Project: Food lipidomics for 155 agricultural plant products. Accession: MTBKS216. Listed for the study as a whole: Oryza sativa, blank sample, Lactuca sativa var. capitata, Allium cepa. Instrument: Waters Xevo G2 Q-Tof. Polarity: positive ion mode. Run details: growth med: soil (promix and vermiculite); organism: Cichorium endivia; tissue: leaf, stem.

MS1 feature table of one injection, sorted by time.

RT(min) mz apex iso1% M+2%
7.24 534.420 4.5e2 - -
7.24 129.103 3.8e2 - -
7.25 688.492 6.2e2 - -
7.25 560.542 6.0e2 - -
7.26 862.621 1.3e3 - -
7.26 713.502 4.1e2 - -
7.26 1466.034 4.1e2 - -
7.26 538.539 3.8e2 - -
7.26 748.602 3.2e2 - -
7.27 697.457 8.4e2 - -
7.27 338.340 4.6e2 - -
7.27 901.011 3.1e2 - -
7.27 714.494 1.2e3 43 -
7.27 1464.977 1.0e3 - -
7.27 581.565 6.4e2 - -
7.27 914.774 5.7e2 - -
7.27 878.739 4.7e2 58 -
7.27 626.606 4.2e2 - -
7.27 568.417 3.9e2 - -
7.27 762.727 3.8e2 - -
7.27 1039.879 3.6e2 - -
7.27 622.587 3.5e2 - -
7.27 898.539 3.4e2 - -
7.27 697.482 3.2e2 - -
7.28 1467.011 1.3e3 - -
7.28 712.488 1.1e3 - -
7.28 916.528 6.6e2 - -
7.28 760.551 4.7e2 - -
7.28 552.564 4.6e2 - -
7.28 885.562 3.4e2 - -
7.28 538.552 1.2e3 35 -
7.28 840.702 7.8e2 - -
7.28 535.509 7.4e2 - -
7.28 653.398 4.9e2 - -
7.28 651.400 4.8e2 - -
7.28 188.954 4.6e2 - -
7.28 902.047 3.6e2 68 -
7.28 1450.968 3.0e2 - -
7.29 897.549 7.2e2 - -
7.29 890.544 5.4e2 - -
7.29 1462.974 5.0e2 - -
7.29 409.379 4.5e2 - -
7.29 917.045 4.2e2 - -
7.29 896.539 3.6e2 - -
7.29 758.555 1.0e3 - -
7.29 796.781 5.7e2 - -
7.29 757.543 4.4e2 - -
7.29 872.713 4.3e2 - -
7.29 1471.931 3.5e2 - -
7.29 841.693 8.2e2 - -
7.29 149.024 7.5e2 - -
7.29 870.692 6.7e2 - -
7.29 1469.015 5.5e2 - -
7.29 1466.924 5.0e2 - -
7.29 915.552 4.2e2 - -
7.29 784.583 4.1e2 - -
7.29 897.022 3.7e2 - -
7.29 837.778 3.6e2 - -
7.30 980.280 8.1e2 80 -
7.30 873.591 8.0e2 - -
7.30 916.041 5.1e2 - -
7.30 915.801 4.9e2 - -
7.30 901.539 4.3e2 - -
7.30 545.525 3.7e2 - -
7.30 534.406 1.0e3 - -
7.30 724.690 7.1e2 - -
7.30 863.620 7.0e2 - -
7.30 524.539 5.5e2 - -
7.30 565.546 4.1e2 - -
7.30 891.055 3.9e2 - -
7.30 171.152 3.9e2 - -
7.30 1080.915 3.8e2 - -
7.30 864.595 3.5e2 - -
7.31 596.476 6.5e2 - -
7.31 188.962 4.7e2 - -
7.31 169.134 4.7e2 - -
7.31 543.487 4.2e2 - -
7.31 889.537 8.9e2 - -
7.31 1039.900 5.7e2 - -
7.31 129.099 5.7e2 - -
7.31 795.706 4.3e2 - -
7.31 114.092 4.2e2 - -
7.31 581.571 3.8e2 - -
7.31 902.526 3.8e2 62 -
7.31 544.488 3.1e2 - -
7.32 391.282 1.4e3 - -
7.32 1464.961 7.4e2 - -
7.32 918.797 1.1e3 25 -
7.32 521.519 9.3e2 - -
7.32 879.747 3.7e2 - -
7.32 155.119 3.2e2 - -
7.32 897.047 3.0e2 - -
7.33 747.603 9.4e2 - -
7.33 890.043 8.0e2 146 -
7.33 907.514 6.0e2 - -
7.33 756.533 3.5e2 - -
7.33 392.291 3.0e2 - -
7.34 917.796 9.0e2 - -
7.34 889.554 7.1e2 - -
7.34 1468.019 7.1e2 51 -
7.34 170.133 6.3e2 - -
7.34 535.506 5.2e2 - -
7.34 900.729 4.4e2 - -
7.34 714.484 4.3e2 - -
7.34 651.406 4.0e2 - -
7.34 907.748 3.4e2 - -
7.34 139.126 3.1e2 - -
7.34 697.472 5.9e2 - -
7.34 895.562 4.7e2 - -
7.34 1040.895 3.4e2 - -
7.34 908.769 2.9e2 - -
7.34 149.931 1.2e3 - -
7.34 867.722 1.1e3 - -
7.34 873.555 6.2e2 - -
7.34 1442.987 3.4e2 - -
7.35 656.616 6.5e2 - -
7.35 757.885 4.8e2 - -
7.35 907.527 4.5e2 66 -
7.35 597.466 4.2e2 - -
7.35 900.755 3.7e2 - -
7.35 507.524 3.0e2 - -
7.35 829.693 1.1e3 - -
7.35 836.790 1.0e3 - -
7.35 830.703 9.9e2 - -
7.35 494.507 6.2e2 - -
7.35 651.388 4.0e2 - -
7.35 891.055 4.0e2 - -
7.35 752.739 3.9e2 - -
7.35 657.609 3.7e2 - -
7.35 279.157 3.3e2 - -
7.35 167.032 3.1e2 - -
7.36 619.649 4.4e2 - -
7.37 531.516 6.6e2 - -
7.37 1467.976 6.5e2 - -
7.37 902.765 5.0e2 - -
7.37 1469.992 4.2e2 - -
7.37 870.701 3.6e2 - -
7.37 617.629 3.5e2 - -
7.37 550.559 3.0e2 - -
7.38 1038.885 1.0e3 - -
7.38 503.481 9.3e2 41 -
7.38 873.590 7.8e2 - -
7.38 835.775 6.4e2 - -
7.38 665.628 4.8e2 - -
7.38 795.739 4.6e2 - -
7.38 565.549 4.0e2 - -
7.39 1466.002 7.9e2 - -
7.39 1024.826 7.8e2 - -
7.39 836.800 3.8e2 - -
7.41 635.637 7.9e2 - -
7.41 1468.980 6.4e2 - -
7.41 111.092 4.0e2 - -
7.41 620.629 3.6e2 - -
7.41 921.301 3.5e2 - -
7.42 898.689 1.3e3 - -
7.42 920.760 1.1e3 - -
7.42 906.746 6.3e2 - -
7.42 913.665 5.7e2 - -
7.42 1022.835 5.6e2 - -
7.42 692.515 4.2e2 - -
7.42 524.525 3.7e2 - -
7.43 561.562 1.4e3 - -
7.43 962.779 8.5e2 - -
7.43 891.556 7.2e2 - -
7.43 1464.996 6.9e2 - -
7.43 688.484 5.7e2 - -
7.43 1025.823 3.7e2 - -
7.43 902.024 3.4e2 - -
7.43 717.513 3.4e2 - -
7.43 536.515 3.3e2 - -
7.46 409.380 9.5e2 - -
7.46 444.366 9.0e2 - -
7.46 901.535 5.8e2 - -
7.46 759.555 5.5e2 - -
7.46 645.344 5.2e2 - -
7.46 571.502 4.7e2 - -
7.47 534.415 1.2e3 - -
7.47 894.537 8.2e2 - -
7.47 1463.974 8.1e2 - -
7.47 457.377 5.1e2 - -
7.47 486.388 4.5e2 - -
7.47 435.456 4.1e2 - -
7.47 897.532 3.7e2 - -
7.47 644.334 3.3e2 - -
7.49 547.556 9.4e2 - -
7.49 691.500 8.9e2 - -
7.49 391.333 8.5e2 - -
7.49 629.582 4.0e2 - -
7.49 125.107 3.8e2 - -
7.49 760.574 3.5e2 - -
7.49 552.427 3.4e2 - -
7.49 630.588 3.3e2 - -
7.51 1010.845 1.0e3 - -
7.51 782.566 9.7e2 69 -
7.51 170.129 9.7e2 - -
7.51 1470.018 5.5e2 - -
7.51 715.525 3.9e2 - -
7.51 782.713 3.7e2 - -
7.51 129.102 3.0e2 - -
7.52 534.422 1.5e3 - -
7.52 917.756 1.2e3 - -
7.52 552.571 7.2e2 - -
7.52 274.275 6.4e2 - -
7.52 695.461 6.0e2 - -
7.52 697.469 5.9e2 - -
7.52 575.506 5.2e2 - -
7.52 629.570 4.8e2 - -
7.52 689.479 3.1e2 - -
7.53 391.290 1.0e3 - -
7.53 745.589 7.9e2 - -
7.53 835.751 5.6e2 - -
7.53 846.774 4.8e2 - -
7.53 643.328 3.4e2 - -
7.54 704.633 1.5e3 63 -
7.54 918.777 8.3e2 - -
7.54 1010.854 7.9e2 - -
7.54 1466.005 5.7e2 - -
7.54 1469.002 5.2e2 - -
7.54 139.124 3.5e2 - -
7.54 710.476 3.4e2 - -
7.54 580.611 3.0e2 - -
7.54 902.034 3.0e2 - -
7.55 537.374 8.7e2 - -
7.55 190.955 6.8e2 - -
7.55 674.478 6.5e2 - -
7.55 764.612 6.1e2 - -
7.55 973.801 5.0e2 - -
7.55 137.136 4.9e2 - -
7.55 760.598 3.1e2 - -
7.55 1462.961 3.1e2 - -
7.56 147.932 1.2e3 - -
7.56 834.760 7.1e2 - -
7.56 642.631 6.9e2 - -
7.56 1469.035 5.8e2 65 -
7.56 485.383 5.7e2 - -
7.56 579.404 5.5e2 - -
7.56 643.643 4.4e2 - -
7.56 268.216 3.9e2 - -
7.56 746.596 3.9e2 - -
7.56 766.690 3.4e2 - -
7.57 1179.775 1.3e3 81 -
7.57 579.415 9.0e2 38 -
7.57 956.817 8.5e2 - -
7.57 747.601 5.9e2 - -
7.57 325.290 5.6e2 - -
7.57 1109.894 5.0e2 - -
7.57 673.483 3.5e2 - -
7.58 1009.836 1.4e3 - -
7.58 543.491 8.7e2 45 -
7.58 782.555 7.3e2 - -
7.58 579.429 6.8e2 - -
7.58 892.052 4.6e2 - -
7.58 129.106 4.6e2 - -
7.58 410.390 4.2e2 - -
7.58 347.271 4.1e2 - -
7.58 575.513 4.0e2 - -
7.58 718.526 3.6e2 - -
7.60 177.163 1.3e3 - -
7.60 445.383 1.3e3 - -
7.60 391.286 1.2e3 - -
7.60 1060.905 1.1e3 41 -
7.60 569.443 9.4e2 - -
7.60 391.337 8.4e2 - -
7.60 603.643 8.3e2 - -
7.60 873.577 8.2e2 - -
7.60 413.324 7.3e2 - -
7.60 335.270 5.5e2 - -
7.60 760.570 5.1e2 60 -
7.60 1036.877 5.0e2 - -
7.60 241.202 4.8e2 - -
7.60 626.428 4.7e2 - -
7.60 167.035 3.7e2 - -
7.60 598.432 3.3e2 - -
7.61 203.180 1.4e3 - -
7.61 177.165 1.4e3 - -
7.61 190.959 1.2e3 - -
7.61 1182.783 1.1e3 - -
7.61 149.933 1.1e3 - -
7.61 551.421 8.2e2 - -
7.61 391.330 8.1e2 - -
7.61 765.625 7.1e2 - -
7.61 780.544 6.7e2 - -
7.61 754.680 6.3e2 - -
7.61 170.127 6.3e2 - -
7.61 684.654 5.3e2 - -
7.61 540.570 4.8e2 - -
7.61 756.569 4.5e2 - -
7.61 1183.800 4.4e2 - -
7.61 689.670 3.8e2 - -
7.61 757.537 3.3e2 - -
7.63 188.959 1.0e3 - -
7.63 758.572 8.4e2 - -
7.63 875.782 6.7e2 - -
7.63 996.879 6.2e2 - -
7.63 269.225 6.1e2 - -
7.63 926.749 5.6e2 - -
7.63 551.439 5.6e2 - -
7.63 1463.974 3.0e2 - -
7.64 713.478 6.5e2 - -
7.64 580.433 4.6e2 - -
7.64 907.535 3.8e2 - -
7.66 890.034 1.4e3 59 -
7.66 764.633 1.2e3 - -
7.66 871.732 1.2e3 - -
7.66 756.549 8.6e2 - -
7.66 688.494 8.1e2 - -
7.66 1469.036 5.2e2 - -
7.66 781.539 3.8e2 - -
7.68 964.782 7.1e2 - -
7.68 1024.861 6.2e2 - -
7.68 922.746 4.2e2 - -
7.68 891.069 4.0e2 - -
7.71 965.797 1.2e3 - -
7.71 1010.837 1.1e3 67 32
7.71 942.813 8.7e2 76 -
7.71 915.691 7.8e2 - -
7.71 910.793 7.5e2 - -
7.71 716.512 7.0e2 - -
7.71 829.717 5.4e2 - -
7.71 983.620 4.7e2 - -
7.71 901.724 3.3e2 - -
7.71 968.801 3.0e2 - -
7.73 149.928 8.7e2 - -
7.73 900.737 6.3e2 - -
7.73 689.495 3.5e2 - -
7.74 713.494 6.6e2 - -
7.74 656.608 5.4e2 - -
7.74 1008.860 5.3e2 - -
7.74 697.478 4.7e2 - -
7.74 111.089 4.6e2 - -
7.74 688.481 3.9e2 - -
7.75 856.739 9.0e2 75 -
7.75 169.131 7.1e2 - -
7.75 922.805 5.1e2 - -
7.75 710.466 4.0e2 - -
7.75 1543.160 3.9e2 - -
7.75 392.285 3.2e2 - -
7.75 139.122 2.9e2 - -
7.77 691.520 5.7e2 - -
7.77 863.804 5.6e2 - -
7.77 944.820 3.2e2 - -
7.79 787.751 1.4e3 - -
7.79 170.130 8.2e2 - -
7.79 818.710 6.8e2 - -
7.79 429.376 4.0e2 - -
7.80 1052.863 9.8e2 45 -
7.80 880.724 6.5e2 66 -
7.80 920.766 6.4e2 - -
7.82 706.642 1.4e3 - -
7.82 712.490 1.2e3 - -
7.82 845.742 1.1e3 - -
7.82 758.555 9.2e2 - -
7.82 788.583 8.3e2 - -
7.82 889.542 8.1e2 97 -
7.82 882.751 7.9e2 - -
7.82 688.495 7.3e2 - -
7.82 575.497 6.6e2 - -
7.82 695.464 5.4e2 49 -
7.82 1466.011 3.9e2 - -
7.85 151.076 1.5e3 - -
7.85 177.166 9.2e2 - -
7.85 667.541 9.1e2 - -
7.85 217.194 8.9e2 - -
7.85 203.176 8.7e2 - -
7.85 191.180 7.8e2 - -
7.85 191.108 7.8e2 - -
7.85 1038.852 6.6e2 - -
7.85 716.527 6.3e2 - -
7.85 657.636 3.6e2 - -
7.88 780.550 5.1e2 - -
7.88 874.797 4.6e2 - -
7.88 758.587 3.8e2 - -
7.88 783.564 3.4e2 - -
7.90 1038.885 7.8e2 48 -
7.90 899.057 4.7e2 - -
7.90 129.107 3.2e2 - -
7.92 690.507 1.4e3 - -
7.92 1001.835 6.8e2 37 -
7.92 1137.959 4.4e2 - -
7.92 1137.904 3.7e2 - -
7.95 876.726 6.7e2 - -
7.95 1023.919 5.6e2 - -
7.95 959.839 4.2e2 - -
7.95 782.567 4.0e2 - -
7.95 1136.941 3.9e2 - -
7.97 940.813 1.1e3 - -
7.97 1013.861 9.1e2 - -
7.97 902.716 8.3e2 - -
7.97 409.379 8.0e2 - -
7.97 913.813 7.2e2 - -
7.97 716.507 5.7e2 - -
7.97 984.810 4.6e2 - -
7.97 513.410 4.0e2 - -
7.98 945.842 1.3e3 - -
7.98 924.800 1.3e3 71 56
7.98 966.816 8.7e2 - -
7.98 745.598 4.3e2 - -
7.98 952.795 4.1e2 - -
7.98 928.805 3.5e2 - -
8.00 966.805 7.8e2 - -
